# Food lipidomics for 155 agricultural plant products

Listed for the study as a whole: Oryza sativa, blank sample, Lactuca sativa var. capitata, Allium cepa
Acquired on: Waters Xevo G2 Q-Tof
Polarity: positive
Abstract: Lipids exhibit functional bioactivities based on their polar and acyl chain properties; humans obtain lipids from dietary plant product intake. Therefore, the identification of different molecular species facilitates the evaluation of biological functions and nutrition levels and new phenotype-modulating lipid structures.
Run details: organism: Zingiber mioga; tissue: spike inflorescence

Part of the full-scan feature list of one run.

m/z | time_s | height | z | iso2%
121.1211 | 680 | 4.0e2 | - | -
171.1444 | 680 | 3.9e2 | - | -
992.9298 | 681 | 5.5e2 | - | -
279.0883 | 681 | 3.7e2 | - | -
782.5889 | 681 | 3.5e2 | - | -
876.8091 | 681 | 4.9e2 | - | -
392.2806 | 681 | 4.1e2 | - | -
690.5031 | 681 | 1.3e3 | - | -
149.0237 | 681 | 1.0e3 | 1 | -
155.1217 | 682 | 5.9e2 | - | -
419.3126 | 682 | 4.6e2 | - | -
207.1624 | 682 | 5.3e2 | - | -
1017.9607 | 682 | 1.8e3 | - | -
1016.9584 | 682 | 1.7e3 | - | -
691.5089 | 682 | 7.1e2 | - | -
1435.3413 | 682 | 5.5e2 | - | -
190.9550 | 683 | 4.7e2 | - | -
1059.0188 | 683 | 3.8e2 | - | -
1246.0572 | 683 | 1.5e3 | - | -
169.1375 | 683 | 7.5e2 | - | -
183.1490 | 683 | 5.9e2 | - | -
199.1722 | 683 | 5.8e2 | - | -
871.5663 | 683 | 3.6e2 | - | -
403.2429 | 683 | 3.6e2 | - | -
688.4721 | 683 | 3.3e2 | - | -
156.1400 | 683 | 3.3e2 | - | -
170.1320 | 684 | 1.4e3 | - | -
991.9317 | 684 | 5.6e2 | - | -
1435.3704 | 684 | 4.7e2 | - | -
1437.3671 | 684 | 4.5e2 | - | -
688.4991 | 684 | 4.3e2 | - | -
1058.9790 | 684 | 3.5e2 | - | -
125.1097 | 684 | 5.2e2 | - | -
1189.0947 | 684 | 3.7e2 | - | -
758.5708 | 685 | 1.0e3 | - | -
1436.4072 | 685 | 5.1e2 | - | -
171.1499 | 685 | 4.8e2 | - | -
170.1283 | 685 | 1.3e3 | - | -
1018.9662 | 685 | 7.2e2 | - | -
1187.0993 | 685 | 5.4e2 | - | -
758.5586 | 685 | 5.2e2 | - | -
1197.1150 | 685 | 5.1e2 | - | -
1195.1138 | 686 | 1.0e3 | - | -
427.3862 | 686 | 4.0e2 | - | -
167.0339 | 686 | 3.8e2 | - | -
392.2871 | 686 | 7.4e2 | - | -
427.3799 | 686 | 6.1e2 | - | -
219.1756 | 686 | 4.8e2 | - | -
1246.0645 | 686 | 3.4e2 | - | -
714.5087 | 686 | 5.0e2 | - | -
1195.1308 | 687 | 8.5e2 | 1 | -
1018.9500 | 687 | 5.6e2 | - | -
207.1587 | 687 | 3.9e2 | - | -
1436.3812 | 687 | 3.5e2 | - | -
129.1005 | 687 | 8.8e2 | - | -
188.9596 | 687 | 8.1e2 | - | -
1244.0699 | 687 | 4.8e2 | - | -
1263.0713 | 687 | 4.0e2 | - | -
990.9195 | 688 | 5.5e2 | - | -
1262.0834 | 688 | 5.3e2 | - | -
156.1121 | 688 | 4.7e2 | - | -
139.1245 | 688 | 4.0e2 | - | -
128.1032 | 688 | 3.5e2 | - | -
450.3549 | 688 | 3.4e2 | - | -
1187.0707 | 688 | 4.3e2 | 1 | -
575.5027 | 688 | 3.7e2 | - | -
427.3733 | 688 | 4.0e2 | - | -
830.6914 | 688 | 3.6e2 | - | -
1283.9981 | 688 | 3.6e2 | - | -
1188.0944 | 689 | 6.8e2 | - | -
1059.0014 | 689 | 5.3e2 | - | -
1196.1188 | 689 | 6.2e2 | 1 | -
1187.0986 | 689 | 4.4e2 | - | -
170.1319 | 689 | 9.2e2 | - | -
716.5145 | 689 | 6.0e2 | - | -
128.1075 | 689 | 4.2e2 | - | -
1043.9698 | 690 | 3.9e2 | - | -
1213.1007 | 690 | 6.6e2 | 1 | -
279.1603 | 690 | 4.8e2 | - | -
151.1229 | 690 | 4.5e2 | - | -
183.1543 | 690 | 3.9e2 | - | -
427.3819 | 690 | 7.2e2 | - | -
1263.0892 | 690 | 5.2e2 | - | -
167.0314 | 690 | 4.4e2 | - | -
1195.1003 | 690 | 4.3e2 | - | -
371.3226 | 691 | 3.5e2 | - | -
1042.9640 | 691 | 6.9e2 | - | -
188.9555 | 691 | 5.3e2 | - | -
392.2936 | 691 | 9.4e2 | - | -
1017.9524 | 691 | 6.4e2 | - | -
169.1372 | 691 | 6.7e2 | - | -
171.1501 | 691 | 6.3e2 | - | -
1043.9881 | 691 | 3.8e2 | - | -
690.5039 | 692 | 8.1e2 | - | -
139.1194 | 692 | 5.6e2 | - | -
279.1673 | 692 | 5.1e2 | - | -
219.1740 | 692 | 4.1e2 | - | -
279.1586 | 693 | 5.3e2 | - | -
758.5636 | 693 | 3.9e2 | - | -
114.0933 | 693 | 4.9e2 | - | -
170.1293 | 693 | 1.2e3 | - | -
301.2155 | 693 | 7.8e2 | - | -
758.5764 | 693 | 4.1e2 | - | -
188.9588 | 694 | 1.0e3 | - | -
338.3364 | 694 | 3.6e2 | - | -
1436.3584 | 694 | 5.5e2 | - | -
128.1092 | 694 | 3.9e2 | - | -
1435.3601 | 694 | 3.8e2 | - | -
190.9562 | 694 | 9.8e2 | - | -
829.6964 | 694 | 4.2e2 | - | -
149.0248 | 695 | 1.3e3 | - | -
1043.9564 | 695 | 3.7e2 | - | -
301.2270 | 695 | 3.4e2 | - | -
279.0957 | 695 | 4.1e2 | - | -
206.1561 | 696 | 4.6e2 | - | -
167.0339 | 696 | 4.6e2 | - | -
900.7962 | 696 | 3.9e2 | - | -
427.3774 | 696 | 7.2e2 | - | -
450.3495 | 696 | 3.6e2 | - | -
758.5619 | 697 | 3.9e2 | - | -
695.4650 | 697 | 3.4e2 | - | -
301.2074 | 697 | 3.5e2 | - | -
129.1046 | 697 | 5.2e2 | - | -
156.1408 | 697 | 4.9e2 | - | -
251.1838 | 697 | 4.0e2 | - | -
301.2176 | 698 | 5.8e2 | - | -
279.1589 | 698 | 5.7e2 | - | -
199.1697 | 698 | 4.1e2 | - | -
301.2125 | 698 | 4.4e2 | - | -
129.1020 | 699 | 6.2e2 | - | -
219.1758 | 699 | 3.3e2 | - | -
392.2881 | 699 | 7.4e2 | - | -
155.1175 | 699 | 3.3e2 | - | -
169.1348 | 699 | 9.8e2 | - | -
147.9296 | 699 | 1.4e3 | - | -
111.0871 | 699 | 1.2e3 | - | -
690.4976 | 699 | 8.9e2 | - | -
158.1562 | 699 | 4.3e2 | - | -
237.1626 | 699 | 3.6e2 | - | -
714.4939 | 700 | 5.0e2 | - | -
1518.4372 | 700 | 3.4e2 | 1 | -
782.5620 | 700 | 3.4e2 | - | -
716.5143 | 700 | 4.5e2 | - | -
171.1518 | 700 | 4.1e2 | - | -
128.1100 | 700 | 4.0e2 | - | -
156.1387 | 700 | 3.4e2 | - | -
690.5126 | 700 | 7.5e2 | - | -
301.2237 | 700 | 6.2e2 | - | -
575.5122 | 700 | 3.8e2 | - | -
599.4898 | 700 | 3.7e2 | - | -
151.1251 | 700 | 3.4e2 | - | -
235.1616 | 700 | 3.3e2 | - | -
784.5876 | 701 | 3.4e2 | - | -
198.1634 | 701 | 4.5e2 | - | -
279.1582 | 701 | 6.1e2 | - | -
714.5058 | 702 | 7.5e2 | - | -
758.5660 | 702 | 3.4e2 | - | -
301.2134 | 702 | 6.2e2 | - | -
114.0932 | 702 | 7.0e2 | - | -
139.1233 | 702 | 4.4e2 | - | -
188.9543 | 703 | 5.2e2 | - | -
158.1528 | 703 | 4.2e2 | - | -
149.0212 | 703 | 1.3e3 | - | -
111.0930 | 703 | 9.1e2 | - | -
427.3805 | 703 | 5.5e2 | - | -
128.1077 | 704 | 4.6e2 | - | -
170.1302 | 704 | 1.3e3 | - | -
129.1074 | 704 | 4.8e2 | - | -
427.3650 | 704 | 1.0e3 | - | -
392.2896 | 705 | 7.6e2 | - | -
301.2171 | 705 | 5.7e2 | - | -
129.0999 | 705 | 4.0e2 | - | -
900.7943 | 705 | 3.9e2 | - | -
688.4924 | 705 | 3.7e2 | - | -
171.1498 | 705 | 8.9e2 | - | -
171.1342 | 705 | 3.7e2 | - | -
147.9327 | 706 | 1.7e3 | - | -
151.1252 | 706 | 4.0e2 | - | -
139.1212 | 706 | 7.0e2 | - | -
718.5384 | 706 | 5.3e2 | - | -
183.1491 | 706 | 4.9e2 | - | -
114.0909 | 706 | 4.7e2 | - | -
1518.4426 | 707 | 3.9e2 | 1 | -
301.2118 | 707 | 5.1e2 | - | -
1265.1115 | 707 | 5.6e2 | 1 | -
139.1252 | 708 | 5.8e2 | - | -
758.5641 | 708 | 5.0e2 | - | -
251.1764 | 709 | 3.9e2 | - | -
167.1126 | 709 | 4.9e2 | - | -
128.1068 | 709 | 3.5e2 | - | -
301.2209 | 710 | 5.6e2 | - | -
714.5055 | 710 | 4.6e2 | - | -
695.4707 | 710 | 5.3e2 | - | -
338.3447 | 710 | 4.2e2 | - | -
114.0938 | 710 | 3.9e2 | - | -
691.5009 | 711 | 5.1e2 | - | -
714.5260 | 711 | 5.0e2 | - | -
167.0329 | 711 | 7.9e2 | - | -
427.3805 | 711 | 7.1e2 | 1 | -
183.1524 | 711 | 4.3e2 | - | -
